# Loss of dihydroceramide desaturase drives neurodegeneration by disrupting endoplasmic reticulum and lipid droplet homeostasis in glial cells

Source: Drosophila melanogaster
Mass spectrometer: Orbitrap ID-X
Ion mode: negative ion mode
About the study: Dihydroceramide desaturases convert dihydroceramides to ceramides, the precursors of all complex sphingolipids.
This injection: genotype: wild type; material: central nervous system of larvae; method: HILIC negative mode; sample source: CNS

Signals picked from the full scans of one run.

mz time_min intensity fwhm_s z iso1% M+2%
124.040 11.19 3.9e3 10 - - -
76.970 11.19 3.6e3 37 - - -
108.020 11.19 3.5e3 12 - - -
144.057 11.19 2.9e3 21 - - -
87.045 11.19 2.9e3 14 - - -
82.030 11.22 1.3e4 278 - - -
88.040 11.22 1.0e4 19 1 13 -
102.056 11.22 4.9e3 94 - - -
109.041 11.22 4.5e3 29 - - -
127.051 11.22 3.3e3 31 - - -
548.868 11.25 7.9e3 46 - - -
107.025 11.25 4.8e3 16 - - -
88.004 11.25 4.6e3 16 - - -
74.994 11.25 4.1e3 8 - - -
111.056 11.25 3.8e3 19 - - -
148.051 11.25 3.6e3 76 - - -
139.051 11.25 3.5e3 110 - - -
129.056 11.25 3.3e3 31 - - -
283.259 11.25 3.2e3 48 - - -
132.057 11.25 2.4e3 23 - - -
98.025 11.28 2.4e4 12 - - -
135.045 11.28 1.0e4 126 - - -
372.890 11.28 5.4e3 160 - - -
133.041 11.28 4.0e3 56 - - -
112.004 11.28 3.9e3 10 - - -
141.030 11.28 3.7e3 54 - - -
120.057 11.28 3.4e3 14 - - -
154.942 11.28 2.8e3 29 - - -
143.035 11.28 2.5e3 43 - - -
153.030 11.28 2.4e3 14 - - -
73.029 11.28 2.4e3 25 - - -
132.020 11.32 6.1e3 200 - - -
118.041 11.32 3.6e3 17 - - -
85.029 11.32 3.2e3 19 - - -
93.035 11.32 2.9e3 27 - - -
123.056 11.32 2.6e3 31 - - -
127.015 11.32 2.5e3 62 - - -
212.835 11.32 2.4e3 75 - - -
129.039 11.32 2.1e3 35 - - -
171.031 11.32 2.0e3 12 - - -
